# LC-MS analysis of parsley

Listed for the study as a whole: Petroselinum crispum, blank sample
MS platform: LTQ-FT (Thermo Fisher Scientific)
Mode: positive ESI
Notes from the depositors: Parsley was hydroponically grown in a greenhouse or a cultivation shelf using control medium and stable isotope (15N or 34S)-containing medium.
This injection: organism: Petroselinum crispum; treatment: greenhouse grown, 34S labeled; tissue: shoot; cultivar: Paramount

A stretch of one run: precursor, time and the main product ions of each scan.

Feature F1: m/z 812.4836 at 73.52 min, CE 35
-----
pk 794.186 70
pk 776.874 99
pk 685.315 74
pk 559.432 53
pk 410.935 72
pk 366.918 70
pk 339.200 62
pk 279.013 100
pk 263.163 62
pk 251.116 57
-----

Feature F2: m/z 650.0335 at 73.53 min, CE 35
-----
pk 632.411 3
pk 631.080 2
pk 621.723 2
pk 603.918 16
pk 524.106 64
pk 398.012 100
pk 352.082 12
pk 325.391 3
pk 308.096 3
pk 271.002 3
-----

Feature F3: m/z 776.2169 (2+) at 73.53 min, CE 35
-----
pk 759.191 29
pk 758.209 31
pk 730.897 27
pk 579.409 22
pk 550.453 25
pk 524.793 36
pk 506.890 100
pk 458.476 19
pk 453.644 30
pk 447.587 22
-----

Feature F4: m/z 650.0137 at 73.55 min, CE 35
-----
pk 632.492 3
pk 631.347 3
pk 604.042 16
pk 589.310 4
pk 524.115 29
pk 501.452 2
pk 397.938 100
pk 352.025 10
pk 326.004 2
pk 307.954 4
-----

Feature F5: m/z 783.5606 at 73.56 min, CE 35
-----
pk 765.875 11
pk 723.214 7
pk 659.865 5
pk 651.200 30
pk 521.380 9
pk 503.406 29
pk 449.177 9
pk 407.686 6
pk 403.275 100
pk 293.240 5
-----

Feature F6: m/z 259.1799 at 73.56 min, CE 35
-----
pk 242.189 31
pk 231.225 2
pk 217.032 3
pk 216.072 2
pk 174.807 2
pk 161.063 63
pk 157.159 2
pk 144.963 1
pk 143.977 100
-----

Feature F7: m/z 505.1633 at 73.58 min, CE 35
-----
pk 488.179 50
pk 487.186 100
pk 462.466 24
pk 404.973 36
pk 403.322 24
pk 400.171 27
pk 375.380 28
pk 313.299 24
pk 301.182 57
pk 253.188 84
-----

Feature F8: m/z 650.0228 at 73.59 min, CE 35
-----
pk 631.174 3
pk 606.584 3
pk 604.030 14
pk 603.310 3
pk 589.423 4
pk 577.777 3
pk 523.968 31
pk 398.018 100
pk 352.053 10
pk 308.049 6
-----

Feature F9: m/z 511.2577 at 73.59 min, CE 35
-----
pk 493.253 31
pk 481.404 12
pk 467.488 10
pk 453.228 12
pk 451.288 9
pk 449.114 10
pk 395.185 22
pk 259.102 10
pk 253.147 100
pk 184.976 10
-----

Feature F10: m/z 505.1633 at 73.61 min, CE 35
-----
pk 487.308 68
pk 447.517 18
pk 442.334 17
pk 431.283 22
pk 422.702 14
pk 389.206 26
pk 373.116 18
pk 301.183 98
pk 271.164 20
pk 253.130 100
-----

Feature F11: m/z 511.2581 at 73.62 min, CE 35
-----
pk 493.431 51
pk 453.212 13
pk 451.518 12
pk 409.145 9
pk 383.470 7
pk 381.110 8
pk 321.271 10
pk 259.069 23
pk 253.244 100
pk 214.960 9
-----

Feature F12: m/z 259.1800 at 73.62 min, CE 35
-----
pk 242.111 37
pk 160.942 70
pk 143.968 100
pk 115.998 1
-----

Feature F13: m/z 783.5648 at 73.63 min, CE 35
-----
pk 765.294 13
pk 651.038 39
pk 634.604 6
pk 599.373 4
pk 521.599 7
pk 503.291 6
pk 489.528 4
pk 403.174 100
pk 329.338 4
pk 255.137 4
-----

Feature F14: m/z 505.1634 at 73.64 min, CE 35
-----
pk 487.328 100
pk 447.185 45
pk 445.460 50
pk 433.984 45
pk 379.897 76
pk 379.228 36
pk 313.031 62
pk 301.044 90
pk 281.008 35
pk 252.923 74
-----

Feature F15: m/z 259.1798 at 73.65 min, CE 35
-----
pk 242.142 41
pk 240.930 2
pk 160.992 72
pk 144.047 100
pk 116.059 1
-----

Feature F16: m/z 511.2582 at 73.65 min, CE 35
-----
pk 493.444 40
pk 451.179 9
pk 439.107 12
pk 437.181 15
pk 381.053 11
pk 363.436 9
pk 351.095 9
pk 267.020 8
pk 253.092 100
pk 165.207 11
-----

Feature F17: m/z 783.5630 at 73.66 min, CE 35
-----
pk 775.583 4
pk 765.339 12
pk 695.218 5
pk 651.323 24
pk 633.243 6
pk 603.627 5
pk 599.845 4
pk 531.281 9
pk 503.008 5
pk 403.289 100
-----

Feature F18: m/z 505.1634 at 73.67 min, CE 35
-----
pk 488.565 20
pk 487.192 24
pk 478.063 16
pk 470.406 35
pk 462.213 20
pk 370.900 24
pk 345.214 16
pk 313.037 22
pk 254.157 100
pk 253.164 63
-----

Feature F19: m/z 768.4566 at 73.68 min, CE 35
-----
pk 732.939 52
pk 732.262 49
pk 367.070 35
pk 322.937 69
pk 306.845 46
pk 279.003 71
pk 262.928 67
pk 250.963 100
pk 235.145 76
pk 218.856 41
-----

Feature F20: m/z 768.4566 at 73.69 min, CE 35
-----
pk 751.775 41
pk 734.091 67
pk 412.048 37
pk 411.112 32
pk 368.006 35
pk 280.007 47
pk 279.225 100
pk 263.023 71
pk 236.217 28
pk 234.730 49
-----

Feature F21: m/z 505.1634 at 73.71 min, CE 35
-----
pk 488.742 24
pk 487.973 79
pk 487.018 25
pk 463.172 17
pk 446.999 11
pk 358.279 28
pk 302.085 13
pk 254.758 17
pk 254.120 100
pk 253.022 64
-----

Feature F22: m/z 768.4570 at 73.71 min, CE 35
-----
pk 732.448 42
pk 455.019 39
pk 410.989 32
pk 366.795 37
pk 322.906 55
pk 279.026 44
pk 263.070 100
pk 251.008 57
pk 234.949 76
pk 218.973 37
-----

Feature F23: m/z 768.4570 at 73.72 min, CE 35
-----
pk 601.719 31
pk 456.117 31
pk 309.098 43
pk 278.964 36
pk 264.091 100
pk 262.938 43
pk 252.141 30
pk 251.049 56
pk 236.252 24
pk 234.810 52
-----

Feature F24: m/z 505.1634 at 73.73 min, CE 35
-----
pk 489.111 100
pk 463.324 78
pk 461.151 58
pk 433.389 19
pk 419.309 29
pk 399.127 36
pk 389.671 18
pk 281.144 26
pk 249.978 20
pk 150.976 20
-----

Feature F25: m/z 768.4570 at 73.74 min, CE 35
-----
pk 750.021 38
pk 732.834 50
pk 455.116 56
pk 411.143 29
pk 366.806 26
pk 322.969 77
pk 278.877 75
pk 263.079 83
pk 250.981 71
pk 235.056 100
-----

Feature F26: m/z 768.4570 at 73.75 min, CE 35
-----
pk 751.460 51
pk 733.114 48
pk 411.000 45
pk 368.216 43
pk 322.783 45
pk 279.007 83
pk 264.079 44
pk 252.052 76
pk 251.041 80
pk 235.029 100
-----

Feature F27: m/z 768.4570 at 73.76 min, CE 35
-----
pk 753.370 56
pk 711.058 70
pk 624.511 90
pk 620.912 51
pk 366.725 50
pk 325.175 65
pk 323.340 98
pk 281.062 100
pk 236.041 74
pk 234.932 89
-----

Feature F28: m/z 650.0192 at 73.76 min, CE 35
-----
pk 631.518 28
pk 603.887 26
pk 520.467 20
pk 519.619 23
pk 449.348 17
pk 443.323 17
pk 398.036 100
pk 311.166 17
pk 271.230 23
pk 225.263 17
-----

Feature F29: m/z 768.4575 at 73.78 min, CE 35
-----
pk 752.728 31
pk 734.329 60
pk 647.905 49
pk 467.436 29
pk 369.063 39
pk 324.021 37
pk 322.980 44
pk 278.896 38
pk 253.062 33
pk 237.013 100
-----

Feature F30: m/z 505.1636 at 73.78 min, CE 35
-----
pk 493.400 16
pk 489.462 100
pk 488.683 64
pk 461.160 25
pk 449.359 22
pk 433.273 35
pk 377.392 16
pk 351.153 26
pk 301.227 20
pk 253.997 20
-----

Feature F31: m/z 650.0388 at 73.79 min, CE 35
-----
pk 631.259 27
pk 575.194 36
pk 533.411 40
pk 519.656 33
pk 502.414 26
pk 477.307 30
pk 398.017 100
pk 316.176 32
pk 311.281 27
pk 205.100 26
-----

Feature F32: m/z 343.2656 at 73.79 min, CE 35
-----
pk 325.293 100
pk 314.381 15
pk 307.263 5
pk 297.286 2
pk 247.238 2
-----

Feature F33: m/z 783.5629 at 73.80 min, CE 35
-----
pk 766.252 34
pk 721.338 77
pk 680.584 47
pk 652.065 63
pk 632.983 30
pk 621.268 25
pk 597.637 20
pk 404.371 100
pk 403.162 20
pk 262.326 22
-----

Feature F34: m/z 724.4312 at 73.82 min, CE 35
-----
pk 663.386 41
pk 457.154 35
pk 367.117 47
pk 322.924 73
pk 321.159 51
pk 294.869 43
pk 278.966 56
pk 251.150 100
pk 235.063 74
pk 219.133 38
-----

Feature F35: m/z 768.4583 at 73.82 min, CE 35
-----
pk 752.312 64
pk 734.747 54
pk 723.887 34
pk 700.079 30
pk 608.455 35
pk 568.567 49
pk 369.267 44
pk 339.907 32
pk 323.868 100
pk 253.073 81
-----

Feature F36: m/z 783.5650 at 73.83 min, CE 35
-----
pk 766.122 37
pk 759.340 17
pk 655.325 18
pk 652.243 35
pk 651.616 26
pk 633.048 59
pk 522.149 24
pk 519.777 25
pk 474.037 20
pk 404.250 100
-----

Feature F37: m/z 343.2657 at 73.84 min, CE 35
-----
pk 325.264 100
pk 307.217 4
pk 297.257 1
-----

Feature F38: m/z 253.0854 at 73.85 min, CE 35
-----
pk 239.268 4
pk 238.102 16
pk 225.052 10
pk 210.262 3
pk 197.202 5
pk 179.151 3
pk 151.932 8
pk 150.942 100
pk 128.997 10
pk 103.014 3
-----

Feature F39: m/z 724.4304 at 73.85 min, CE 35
-----
pk 689.120 76
pk 688.502 55
pk 410.873 54
pk 366.970 69
pk 323.062 56
pk 263.162 66
pk 250.969 98
pk 234.938 100
pk 218.853 67
pk 207.082 59
-----

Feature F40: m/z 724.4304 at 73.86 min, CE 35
-----
pk 707.272 62
pk 689.926 52
pk 688.868 92
pk 368.084 53
pk 322.735 60
pk 278.742 97
pk 263.131 100
pk 251.067 91
pk 235.079 49
pk 218.848 53
-----

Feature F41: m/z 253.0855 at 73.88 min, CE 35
-----
pk 239.195 3
pk 238.124 17
pk 225.041 10
pk 197.012 2
pk 185.067 3
pk 168.997 3
pk 167.019 3
pk 151.934 5
pk 150.952 100
pk 129.067 8
-----

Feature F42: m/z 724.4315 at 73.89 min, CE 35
-----
pk 688.865 37
pk 411.105 29
pk 367.025 49
pk 322.975 39
pk 294.810 26
pk 278.961 45
pk 263.032 54
pk 251.125 100
pk 234.961 59
pk 219.055 36
-----

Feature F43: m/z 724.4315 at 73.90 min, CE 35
-----
pk 688.962 54
pk 411.308 33
pk 368.138 43
pk 366.899 61
pk 306.911 35
pk 279.081 52
pk 263.052 77
pk 251.071 100
pk 235.115 92
pk 219.039 62
-----

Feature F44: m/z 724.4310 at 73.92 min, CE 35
-----
pk 688.874 68
pk 411.136 59
pk 366.995 73
pk 295.069 43
pk 279.001 57
pk 262.965 81
pk 251.026 86
pk 234.993 100
pk 218.940 44
pk 207.069 61
-----

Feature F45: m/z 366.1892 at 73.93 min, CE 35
-----
pk 348.899 2
pk 348.152 11
pk 320.343 1
pk 279.222 3
pk 277.139 21
pk 243.124 36
pk 178.039 1
pk 130.959 1
pk 123.967 100
pk 121.973 2
-----

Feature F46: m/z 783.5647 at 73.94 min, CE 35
-----
pk 766.382 100
pk 765.171 49
pk 652.116 44
pk 622.374 46
pk 564.500 53
pk 532.337 39
pk 504.570 44
pk 503.540 33
pk 464.093 34
pk 403.228 43
-----

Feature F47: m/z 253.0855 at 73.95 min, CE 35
-----
pk 239.053 12
pk 238.191 11
pk 236.134 5
pk 226.141 11
pk 225.189 9
pk 197.088 4
pk 152.029 34
pk 150.968 100
pk 130.070 4
pk 128.987 8
-----

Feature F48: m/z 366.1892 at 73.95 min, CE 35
-----
pk 348.326 14
pk 338.170 2
pk 279.211 2
pk 277.080 22
pk 243.128 31
pk 123.996 100
pk 121.869 1
-----

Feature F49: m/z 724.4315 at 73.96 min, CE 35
-----
pk 708.336 33
pk 691.193 48
pk 690.347 75
pk 500.195 34
pk 454.908 29
pk 281.071 38
pk 265.118 46
pk 264.181 31
pk 236.866 31
pk 234.848 100
-----

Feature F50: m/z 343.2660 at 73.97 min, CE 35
-----
pk 325.255 100
pk 314.384 15
pk 307.201 6
pk 247.284 2
-----

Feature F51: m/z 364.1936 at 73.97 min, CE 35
-----
pk 347.290 3
pk 346.327 14
pk 345.285 2
pk 322.215 2
pk 318.184 3
pk 277.230 2
pk 275.134 18
pk 243.105 32
pk 176.155 2
pk 121.988 100
-----

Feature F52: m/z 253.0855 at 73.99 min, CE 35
-----
pk 239.155 9
pk 238.032 10
pk 226.175 5
pk 225.031 7
pk 185.186 2
pk 169.102 3
pk 151.937 32
pk 151.000 100
pk 129.977 3
pk 128.953 11
-----

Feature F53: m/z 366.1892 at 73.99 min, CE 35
-----
pk 348.948 2
pk 348.184 13
pk 338.375 2
pk 320.202 1
pk 279.117 2
pk 277.262 24
pk 243.146 29
pk 177.927 3
pk 123.998 100
-----

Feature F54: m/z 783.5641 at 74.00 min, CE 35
-----
pk 765.587 24
pk 747.433 24
pk 702.002 11
pk 693.814 13
pk 651.023 100
pk 649.306 13
pk 551.168 8
pk 521.563 14
pk 503.319 12
pk 403.296 51
-----

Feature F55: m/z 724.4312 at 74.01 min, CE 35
-----
pk 708.446 91
pk 690.660 85
pk 281.199 48
pk 278.825 40
pk 265.090 44
pk 263.130 75
pk 253.090 45
pk 251.208 49
pk 236.220 33
pk 235.057 100
-----

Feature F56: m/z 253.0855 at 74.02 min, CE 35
-----
pk 239.036 14
pk 238.141 13
pk 236.124 6
pk 226.127 9
pk 225.176 7
pk 198.189 7
pk 151.960 39
pk 150.983 100
pk 129.960 6
pk 128.909 12
-----

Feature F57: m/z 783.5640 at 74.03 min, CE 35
-----
pk 765.124 92
pk 733.237 26
pk 651.149 65
pk 621.420 27
pk 535.986 21
pk 521.329 55
pk 519.398 61
pk 503.430 42
pk 403.276 100
pk 271.196 22
-----

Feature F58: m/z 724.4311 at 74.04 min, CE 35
-----
pk 410.697 30
pk 369.116 41
pk 366.813 35
pk 323.007 27
pk 278.889 43
pk 264.987 28
pk 253.133 33
pk 252.033 29
pk 251.116 31
pk 234.849 100
-----

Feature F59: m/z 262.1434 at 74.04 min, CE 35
-----
pk 248.119 1
pk 247.153 64
pk 246.000 4
pk 244.164 2
pk 206.046 100
pk 203.144 10
pk 202.073 29
pk 188.129 2
pk 160.087 4
pk 146.001 12
-----

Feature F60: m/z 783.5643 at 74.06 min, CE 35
-----
pk 765.008 12
pk 671.653 11
pk 651.179 85
pk 621.180 13
pk 598.839 11
pk 565.081 15
pk 519.156 23
pk 503.511 39
pk 403.163 100
pk 270.942 19
-----
